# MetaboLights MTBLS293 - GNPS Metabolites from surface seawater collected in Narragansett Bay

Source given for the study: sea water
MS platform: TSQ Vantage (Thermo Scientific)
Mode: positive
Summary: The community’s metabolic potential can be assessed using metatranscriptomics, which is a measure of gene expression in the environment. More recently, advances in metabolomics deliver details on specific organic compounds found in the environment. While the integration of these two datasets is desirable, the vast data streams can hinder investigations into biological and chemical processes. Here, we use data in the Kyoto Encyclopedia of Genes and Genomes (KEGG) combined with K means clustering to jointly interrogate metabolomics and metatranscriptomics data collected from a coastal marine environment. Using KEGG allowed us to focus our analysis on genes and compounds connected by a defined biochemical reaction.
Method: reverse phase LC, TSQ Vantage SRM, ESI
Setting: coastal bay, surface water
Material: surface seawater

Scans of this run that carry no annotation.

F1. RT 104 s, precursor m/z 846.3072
324.959 49
486.650 40
811.116 100
828.740 75

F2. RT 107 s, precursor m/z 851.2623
509.090 9
527.074 43
599.376 6
671.159 63
689.189 50
731.182 5
761.159 100
791.255 15
833.166 63

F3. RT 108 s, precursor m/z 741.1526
423.135 18
452.887 5
542.745 21
543.271 11
585.200 100
705.026 94

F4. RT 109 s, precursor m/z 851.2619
509.100 14
527.196 13
528.205 32
672.256 39
690.357 16
761.188 13
762.176 100
792.183 20
833.316 18
834.183 50

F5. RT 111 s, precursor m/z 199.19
68.949 30
69.956 25
81.004 35
93.865 25
97.082 38
108.109 37
111.008 34
122.046 31
157.950 100
181.038 88

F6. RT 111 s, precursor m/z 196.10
80.985 19
94.938 16
97.026 20
136.154 17
149.151 31
150.959 28
154.973 19
161.036 37
168.069 16
177.990 100

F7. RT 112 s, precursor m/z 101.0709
55.951 13
58.008 22
71.890 30
72.945 41
84.069 100

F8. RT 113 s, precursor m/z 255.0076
108.879 10
130.164 46
135.160 10
149.171 9
155.989 10
195.028 12
198.080 11
219.231 28
235.986 12
237.153 100

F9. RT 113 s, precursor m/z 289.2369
91.064 22
106.911 43
108.972 19
126.983 19
145.108 46
228.918 40
244.175 20
245.257 26
259.065 57
271.261 100

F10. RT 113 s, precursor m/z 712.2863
271.032 29
324.983 100
388.173 11
486.391 17
504.867 9
530.609 6
692.241 12

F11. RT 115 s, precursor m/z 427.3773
128.996 77
141.039 6
149.061 12
251.000 14
269.241 100
287.252 100
299.786 12
318.099 5
386.160 5

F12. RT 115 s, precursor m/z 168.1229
110.136 6
111.954 4
125.900 24
138.007 5
140.130 12
149.951 82
151.078 100

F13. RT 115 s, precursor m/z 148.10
76.059 6
84.885 7
85.969 4
102.037 4
106.069 11
119.959 40
129.850 100
131.066 21

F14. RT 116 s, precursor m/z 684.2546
325.124 85
342.872 6
486.206 30
486.819 52
647.654 4
648.353 27
648.879 11
666.563 100

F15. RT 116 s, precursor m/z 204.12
84.888 92
144.009 9
144.917 100

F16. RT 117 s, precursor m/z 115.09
69.960 16
71.888 26
73.098 16
73.987 95
87.068 21
87.970 34
94.045 8
96.901 100
97.898 24

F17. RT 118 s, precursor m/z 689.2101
365.247 24
442.239 4
509.122 39
510.260 12
527.212 21
599.237 66
600.420 9
629.327 4
671.177 100
672.024 15

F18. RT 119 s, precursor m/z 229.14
101.037 4
128.966 40
141.978 6
146.988 47
183.203 4
193.126 11
211.001 100

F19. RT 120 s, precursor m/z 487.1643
227.207 13
288.300 24
289.092 17
324.860 100
371.822 40
388.703 7
440.814 20
441.395 23
468.959 5
469.698 51

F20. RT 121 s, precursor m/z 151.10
88.871 100
106.939 15
133.011 63

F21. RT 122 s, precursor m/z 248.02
86.003 5
103.004 6
133.144 13
188.036 9
201.987 7
206.937 8
228.965 24
230.154 72
230.786 100

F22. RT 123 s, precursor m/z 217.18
110.983 18
126.988 35
147.114 24
154.934 99
170.805 20
172.976 46
175.846 41
188.826 31
199.039 100
217.176 25

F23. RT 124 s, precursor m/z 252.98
130.926 19
138.017 18
197.148 100
206.957 16
209.046 27
211.783 25
217.001 23
224.189 16
234.815 63
236.935 22

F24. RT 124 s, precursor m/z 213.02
88.039 34
93.983 11
94.873 13
118.958 13
130.877 9
163.116 13
166.184 9
166.979 32
194.128 10
195.050 100

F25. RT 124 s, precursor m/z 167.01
111.011 17
125.881 100
148.887 21
150.017 5

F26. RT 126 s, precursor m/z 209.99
123.013 11
129.897 78
154.154 45
168.850 42
182.068 11
191.197 22
192.061 87
193.008 100
194.098 17
194.932 11

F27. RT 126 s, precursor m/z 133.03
86.966 39
88.018 23
88.912 37
89.913 18
90.869 4
96.909 10
100.872 6
114.931 78
115.930 100

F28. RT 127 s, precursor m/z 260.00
146.979 22
164.930 6
171.053 24
185.082 5
218.116 8
218.890 100
241.092 14
242.156 8
243.110 27
250.793 16

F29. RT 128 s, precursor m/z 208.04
109.049 14
145.899 13
147.923 17
162.014 21
163.137 16
166.005 43
166.913 100
185.235 12
190.048 67
191.161 30

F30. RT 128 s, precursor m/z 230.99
142.888 9
155.123 5
188.946 10
189.862 12
194.848 100
199.081 8
201.167 6
213.027 27
213.778 6
214.842 5

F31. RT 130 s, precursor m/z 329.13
233.035 27
252.124 23
253.014 14
261.142 27
269.134 18
270.023 35
283.136 100
295.985 55
310.987 20
314.125 100

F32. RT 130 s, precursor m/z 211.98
124.069 51
165.132 22
168.054 26
169.915 33
170.890 100
173.972 29
175.837 28
178.890 17
193.981 94
194.942 24

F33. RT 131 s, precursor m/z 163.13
72.978 14
88.932 11
90.898 52
106.878 50
117.025 11
117.977 7
120.901 100
121.980 53
135.943 18
144.989 26

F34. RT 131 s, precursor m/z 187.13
87.948 40
96.888 9
114.977 8
124.874 24
143.013 9
145.900 53
154.922 17
159.080 11
168.992 100
169.925 15

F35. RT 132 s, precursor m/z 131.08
85.970 10
89.896 100
100.930 13
109.857 15
112.946 65
113.880 79

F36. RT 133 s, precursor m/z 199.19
68.888 22
82.941 21
83.911 27
96.942 31
97.971 25
110.992 28
122.019 25
157.917 68
163.021 22
181.113 100

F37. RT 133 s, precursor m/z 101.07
56.930 5
57.936 6
71.933 25
72.945 13
82.893 100
83.934 35

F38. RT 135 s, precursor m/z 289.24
122.947 8
145.169 58
245.148 15
245.846 18
247.128 18
247.729 17
253.130 26
259.744 14
271.135 100
279.758 10

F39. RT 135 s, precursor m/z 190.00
111.085 8
131.969 10
134.022 8
144.090 19
145.939 10
146.974 8
148.819 100
170.952 11
171.992 75
172.989 65

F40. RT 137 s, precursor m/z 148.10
71.980 6
87.950 14
101.040 4
101.980 25
104.015 12
116.083 4
119.910 9
129.922 100
130.986 11
138.986 14

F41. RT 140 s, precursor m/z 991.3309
326.083 7
474.337 47
558.789 37
575.725 100
649.530 18
724.284 62
820.037 49
825.131 80
892.986 42

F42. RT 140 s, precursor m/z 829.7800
325.156 49
486.730 52
505.085 6
648.758 20
649.298 9
666.424 7
666.963 9
668.229 6
810.710 100
811.288 9

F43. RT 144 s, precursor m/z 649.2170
310.220 8
324.922 100
364.929 9
452.019 22
486.455 7
499.479 10
544.231 11
582.430 12
630.366 10
631.414 22

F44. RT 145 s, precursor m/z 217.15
71.904 100
118.019 13
155.025 8
171.071 26
173.021 5
176.004 5
198.950 30

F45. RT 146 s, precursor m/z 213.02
88.048 14
93.966 9
131.084 8
163.094 19
166.854 46
171.987 9
177.135 21
194.167 13
195.001 100
196.063 20

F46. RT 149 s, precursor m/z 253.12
120.045 12
181.993 100
197.014 7
207.038 23
235.062 31

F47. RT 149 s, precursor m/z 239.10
182.003 58
193.091 100
220.990 36

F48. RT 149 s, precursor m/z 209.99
153.958 13
164.195 15
168.857 100
175.159 15
182.108 13
183.196 15
191.018 17
191.921 34
192.988 63
194.124 18

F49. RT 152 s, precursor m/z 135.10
72.914 7
88.935 9
98.898 33
116.941 100

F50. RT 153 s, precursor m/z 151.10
106.914 14
108.883 10
109.965 83
123.070 29
124.011 15
128.046 5
133.001 100
134.006 15
142.055 5

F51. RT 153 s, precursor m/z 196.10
95.067 20
105.025 23
149.900 54
151.110 31
153.902 18
161.052 78
168.037 36
177.986 100
179.134 48
186.872 30

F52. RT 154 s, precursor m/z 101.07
58.941 26
59.888 100
72.930 10
73.891 12
82.990 40
83.940 18

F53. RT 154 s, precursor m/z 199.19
71.924 5
82.102 4
84.035 5
96.890 6
97.970 6
107.979 6
111.026 8
157.912 100
163.144 5
181.146 19

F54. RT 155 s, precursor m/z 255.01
87.888 85
130.039 27
182.863 22
195.194 28
209.209 23
214.030 34
219.156 33
236.127 32
237.168 100
239.194 22

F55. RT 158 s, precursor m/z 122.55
79.065 6
90.952 9
93.937 7
95.087 11
104.010 9
104.956 100
105.966 13

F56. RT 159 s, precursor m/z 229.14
129.036 39
140.908 6
146.953 38
187.071 6
187.928 8
193.089 10
211.013 100

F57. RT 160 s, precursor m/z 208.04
149.014 22
162.102 14
163.041 11
165.980 24
166.980 37
172.796 15
180.196 22
189.096 12
189.973 100
191.070 29

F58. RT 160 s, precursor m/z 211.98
94.043 30
110.941 24
119.118 45
133.051 20
155.100 19
184.138 15
192.972 37
194.160 71
194.974 100
203.068 49

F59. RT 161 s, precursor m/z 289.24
134.977 10
199.130 20
214.020 100
226.198 18
242.868 66
257.912 33
260.900 29
271.024 85
274.106 32
279.689 22

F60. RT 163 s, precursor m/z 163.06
72.885 9
88.959 13
90.936 59
106.964 57
117.056 48
120.871 100
121.864 69
138.964 16
144.991 28
154.016 46

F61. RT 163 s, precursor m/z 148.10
85.028 7
94.992 23
101.938 28
103.947 11
104.998 16
117.989 6
120.149 8
129.059 15
129.952 100
131.101 34

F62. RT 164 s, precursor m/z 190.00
134.001 27
143.946 15
146.068 21
147.908 12
148.862 100
162.213 16
167.037 11
172.021 36
172.945 74
181.143 12

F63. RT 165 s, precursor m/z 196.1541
95.061 9
135.066 29
140.946 10
150.972 14
152.082 12
154.931 15
155.833 20
161.039 14
176.956 12
179.009 100

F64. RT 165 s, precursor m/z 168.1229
110.995 13
126.052 4
132.847 10
151.007 15
151.991 100

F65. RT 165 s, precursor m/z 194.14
99.970 13
134.908 54
150.071 35
151.028 100
151.953 21
159.088 16
166.118 31
175.996 45
176.946 98
179.065 16

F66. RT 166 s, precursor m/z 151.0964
88.943 55
89.931 100
106.900 6
107.890 15
110.933 6
133.981 96
135.053 8

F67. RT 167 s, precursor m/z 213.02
88.068 21
152.191 6
166.896 42
169.074 21
172.007 12
174.973 7
177.059 29
194.055 6
195.029 100
196.218 6

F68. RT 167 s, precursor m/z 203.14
86.100 5
131.983 77
149.952 5
156.974 100
161.114 4
175.108 4
185.008 45

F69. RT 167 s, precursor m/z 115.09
57.947 9
69.953 8
71.982 18
72.888 24
86.996 31
88.024 20
96.905 100
97.959 38
102.973 13

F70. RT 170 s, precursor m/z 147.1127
88.023 9
89.975 11
101.013 46
101.970 24
105.992 22
113.151 15
125.937 14
128.958 100
129.972 96
134.826 11

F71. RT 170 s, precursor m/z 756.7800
384.955 19
486.894 28
648.897 29
657.639 33
665.972 70
667.298 100
683.921 21
685.001 23
738.653 56
739.847 36

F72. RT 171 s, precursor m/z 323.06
196.037 4
196.946 8
207.007 100
265.260 9
276.915 6
287.026 5
295.209 6
305.033 24
308.340 18
316.676 15

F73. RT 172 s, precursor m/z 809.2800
605.332 18
637.396 100
718.554 44
719.813 23
791.190 8

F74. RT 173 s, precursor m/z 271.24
169.085 16
211.105 25
217.153 9
226.042 25
229.962 40
232.931 12
235.069 89
239.298 13
240.988 9
253.106 100

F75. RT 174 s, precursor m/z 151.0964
88.916 100
106.959 12
132.913 58
134.048 6

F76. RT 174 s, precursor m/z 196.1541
150.000 10
151.056 34
153.074 6
153.981 9
154.878 100
161.037 26
168.000 11
173.087 5
177.902 34
178.951 30

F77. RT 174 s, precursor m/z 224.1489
92.936 8
164.932 100
177.051 9
177.994 98
182.916 77
189.209 9
203.170 8
205.972 22
206.995 22
215.000 6

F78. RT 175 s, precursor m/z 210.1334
164.164 13
166.853 5
168.816 100
173.926 20
183.227 7
186.995 5
192.083 40
193.129 65
194.092 14
195.016 5

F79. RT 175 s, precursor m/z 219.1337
132.026 56
173.029 100
201.034 90

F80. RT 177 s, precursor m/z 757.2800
344.141 22
425.207 100
506.105 36
514.344 24
523.073 33
587.073 22
596.076 52
666.710 27
668.062 31
749.167 75

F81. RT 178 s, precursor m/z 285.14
197.009 37
226.097 59
239.086 5
240.968 30
266.988 17
270.042 100

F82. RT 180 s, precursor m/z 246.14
200.057 12
210.979 12
228.020 73
229.082 100

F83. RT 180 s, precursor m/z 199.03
80.895 46
82.917 100
92.972 35
95.019 38
96.965 84
106.926 67
110.982 33
121.009 48
157.922 92
181.086 40

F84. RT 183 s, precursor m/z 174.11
99.932 9
114.126 11
128.037 28
129.079 9
130.070 31
131.911 25
132.882 45
155.975 71
156.961 100
164.976 8

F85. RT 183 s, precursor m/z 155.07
109.013 9
112.851 6
113.844 12
133.966 4
136.916 100

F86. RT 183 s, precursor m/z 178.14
87.923 100
115.996 31
131.960 21
136.016 8
136.990 6
138.109 9
149.959 22
157.923 32
159.978 20
161.024 8

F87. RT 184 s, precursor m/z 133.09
68.911 10
78.879 7
85.946 4
86.936 5
96.905 44
114.855 100

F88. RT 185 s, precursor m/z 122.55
79.007 17
81.994 9
88.059 43
93.963 20
95.030 5
101.977 100
103.894 84
105.029 6
106.037 5

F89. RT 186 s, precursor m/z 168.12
111.042 5
112.013 10
125.934 6
126.861 15
140.989 7
149.909 43
150.995 100

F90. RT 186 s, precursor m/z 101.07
55.031 10
58.026 18
58.921 60
74.023 20
82.944 100
84.002 34

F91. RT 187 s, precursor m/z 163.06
88.976 5
90.967 12
106.892 14
116.924 49
120.876 100
134.934 9
138.854 6
144.848 10

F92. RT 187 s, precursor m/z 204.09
120.076 27
132.010 74
132.966 99
158.004 100
159.138 14
162.037 12
162.863 29
169.073 11
186.099 96
187.048 41

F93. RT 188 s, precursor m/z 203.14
85.916 5
131.928 100
156.995 44
185.014 28

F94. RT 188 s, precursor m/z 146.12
56.975 7
100.060 13
104.070 23
119.048 11
127.948 70
129.018 50
136.909 100

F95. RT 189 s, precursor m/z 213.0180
87.957 8
155.161 11
166.818 40
170.088 9
171.923 38
175.019 7
177.067 29
194.047 7
194.975 100
196.011 17

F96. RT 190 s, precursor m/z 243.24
168.886 10
196.860 13
198.091 100
225.022 24

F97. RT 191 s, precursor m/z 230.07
129.890 5
147.927 6
177.914 11
188.937 100
194.028 7
212.093 24
213.096 7

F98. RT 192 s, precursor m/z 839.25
344.122 20
425.213 44
506.186 50
587.253 100
596.259 49
668.376 64
749.107 25
749.755 28
758.146 20
830.090 33

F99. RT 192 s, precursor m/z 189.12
131.982 19
143.007 100
170.973 52

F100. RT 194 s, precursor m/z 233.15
132.003 24
187.083 56
215.050 100

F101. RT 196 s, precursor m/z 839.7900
344.165 55
425.122 58
506.180 77
515.092 32
587.230 84
596.251 40
668.251 100
677.212 40
749.192 50
758.275 40

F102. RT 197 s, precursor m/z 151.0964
88.897 100
106.897 19
109.880 19
132.962 73
133.913 6
138.925 12

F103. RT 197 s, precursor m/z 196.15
154.886 100
160.925 13
172.815 6
177.924 6
178.941 14

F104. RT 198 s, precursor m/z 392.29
148.947 100
149.935 52
166.910 19
167.896 4
278.991 20
279.944 37

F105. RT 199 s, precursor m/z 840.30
425.862 37
506.159 46
506.694 50
515.710 33
587.885 65
668.674 89
677.808 39
749.755 100
758.608 43
830.831 47

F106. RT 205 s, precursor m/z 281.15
135.967 33
182.054 100
202.183 4
235.006 12
263.109 25
264.051 14

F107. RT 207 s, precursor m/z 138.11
109.977 5
119.864 12
120.946 100

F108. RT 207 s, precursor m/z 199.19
83.884 6
96.024 5
96.977 6
108.123 6
111.012 11
157.059 7
157.965 100
163.065 9
181.045 34
182.062 7

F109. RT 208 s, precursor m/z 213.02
88.019 15
120.986 17
156.953 10
167.900 6
171.891 31
177.000 20
185.183 10
194.073 9
195.001 100
196.053 8

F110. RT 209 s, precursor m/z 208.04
87.917 7
116.046 22
149.110 18
151.859 11
166.959 100
173.157 51
180.117 10
185.007 17
189.967 39
191.195 17

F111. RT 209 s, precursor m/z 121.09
58.835 19
88.860 61
100.350 7
102.873 100

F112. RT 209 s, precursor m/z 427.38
129.040 27
251.132 7
268.141 11
268.951 100
287.022 75
348.087 5
374.932 11
408.941 7
418.424 7

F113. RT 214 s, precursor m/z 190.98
144.900 17
149.828 100
163.004 4
167.919 5
172.045 5
172.979 12

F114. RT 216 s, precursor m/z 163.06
88.898 12
90.912 33
106.844 22
116.961 96
119.876 13
120.886 100
121.847 34
138.916 10
139.823 16
144.941 29

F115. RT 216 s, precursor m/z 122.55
88.920 19
90.000 24
93.956 82
95.915 5
104.007 55
105.021 100

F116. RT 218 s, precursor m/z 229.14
115.960 16
129.010 20
146.945 21
151.010 5
186.828 9
187.863 8
193.086 8
211.027 100

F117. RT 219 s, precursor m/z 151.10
106.966 15
109.112 7
109.906 55
122.991 11
127.911 8
132.961 100
133.920 4

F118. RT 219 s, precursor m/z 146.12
67.890 13
85.948 49
100.006 52
104.030 25
116.061 16
117.884 46
124.875 36
127.980 100
128.907 64
137.072 15
